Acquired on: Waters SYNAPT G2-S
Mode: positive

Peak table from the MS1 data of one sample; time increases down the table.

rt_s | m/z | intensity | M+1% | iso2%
271 | 78.977 | 1.8e2 | - | -
271 | 429.248 | 1.7e2 | - | -
271 | 130.961 | 1.4e2 | - | -
271 | 279.863 | 1.4e2 | - | -
272 | 311.204 | 2.0e2 | - | -
272 | 170.092 | 1.4e2 | - | -
272 | 138.959 | 1.2e2 | - | -
272 | 162.931 | 7.9e1 | - | -
273 | 312.329 | 3.2e2 | - | -
273 | 154.975 | 2.1e2 | - | -
273 | 112.962 | 1.2e2 | - | -
273 | 170.972 | 3.4e2 | - | -
273 | 140.960 | 2.6e2 | - | -
273 | 293.109 | 1.4e2 | - | -
273 | 182.130 | 1.2e2 | - | -
274 | 135.074 | 1.9e2 | - | -
274 | 179.061 | 1.7e2 | - | -
274 | 92.960 | 1.5e2 | - | -
274 | 188.124 | 6.6e1 | - | -
274 | 193.927 | 2.3e2 | - | -
274 | 163.036 | 1.4e2 | - | -
274 | 241.882 | 1.3e2 | - | -
275 | 192.155 | 4.5e2 | - | -
275 | 181.928 | 2.7e2 | - | -
275 | 285.300 | 2.0e2 | - | -
275 | 384.272 | 1.9e2 | - | -
275 | 139.958 | 1.7e2 | - | -
275 | 197.124 | 1.6e2 | - | -
275 | 228.231 | 1.2e2 | - | -
275 | 307.860 | 1.2e2 | - | -
277 | 100.950 | 3.6e2 | - | -
277 | 145.031 | 2.0e2 | - | -
277 | 124.950 | 2.0e2 | - | -
277 | 148.034 | 7.8e1 | - | -
278 | 230.885 | 2.8e2 | - | -
278 | 142.959 | 2.6e2 | - | -
278 | 172.129 | 2.3e2 | - | -
278 | 156.071 | 1.3e2 | - | -
279 | 99.963 | 3.1e2 | - | -
279 | 177.123 | 2.3e2 | - | -
279 | 103.032 | 1.9e2 | - | -
279 | 130.961 | 1.8e2 | - | -
279 | 157.998 | 1.4e2 | - | -
279 | 122.053 | 7.2e1 | - | -
279 | 114.959 | 3.1e2 | - | -
279 | 162.108 | 2.5e2 | - | -
279 | 131.944 | 1.8e2 | - | -
279 | 154.979 | 1.4e2 | - | -
280 | 151.917 | 1.8e2 | - | -
280 | 279.867 | 1.8e2 | - | -
280 | 232.943 | 1.5e2 | - | -
280 | 367.270 | 1.4e2 | - | -
280 | 204.111 | 2.2e2 | - | -
280 | 134.936 | 2.0e2 | - | -
280 | 233.097 | 1.9e2 | - | -
280 | 135.075 | 1.6e2 | - | -
281 | 190.930 | 3.1e2 | - | -
281 | 184.880 | 2.4e2 | - | -
281 | 116.969 | 2.3e2 | - | -
281 | 110.002 | 2.2e2 | - | -
281 | 197.128 | 1.6e2 | - | -
281 | 383.263 | 1.2e2 | - | -
281 | 272.879 | 1.2e2 | - | -
281 | 177.945 | 3.0e2 | - | -
281 | 247.891 | 2.6e2 | - | -
281 | 199.177 | 1.5e2 | - | -
281 | 140.996 | 1.4e2 | - | -
281 | 201.145 | 9.1e1 | - | -
282 | 192.158 | 3.4e2 | - | -
282 | 293.112 | 2.0e2 | - | -
283 | 149.017 | 3.4e2 | - | -
283 | 95.966 | 3.1e2 | - | -
283 | 181.103 | 2.2e2 | - | -
283 | 187.122 | 1.7e2 | - | -
283 | 312.333 | 1.7e2 | - | -
283 | 218.929 | 1.6e2 | - | -
283 | 199.146 | 1.6e2 | - | -
283 | 101.933 | 1.3e2 | - | -
283 | 233.074 | 1.0e2 | - | -
283 | 94.953 | 8.6e1 | - | -
283 | 166.953 | 2.7e2 | - | -
283 | 192.145 | 1.9e2 | - | -
283 | 236.935 | 1.4e2 | - | -
284 | 174.144 | 1.6e2 | - | -
284 | 174.123 | 1.5e2 | - | -
284 | 118.080 | 1.4e2 | - | -
284 | 154.976 | 1.4e2 | - | -
285 | 268.914 | 2.5e2 | - | -
285 | 313.331 | 9.3e1 | - | -
286 | 137.959 | 3.4e2 | - | -
286 | 279.862 | 2.3e2 | - | -
286 | 152.972 | 1.4e2 | - | -
286 | 140.063 | 1.2e2 | - | -
286 | 116.023 | 8.5e1 | - | -
286 | 173.077 | 4.0e2 | - | -
286 | 229.140 | 1.2e2 | - | -
287 | 195.999 | 2.2e2 | - | -
287 | 163.035 | 1.9e2 | - | -
287 | 182.130 | 9.1e1 | - | -
287 | 284.235 | 2.9e2 | - | -
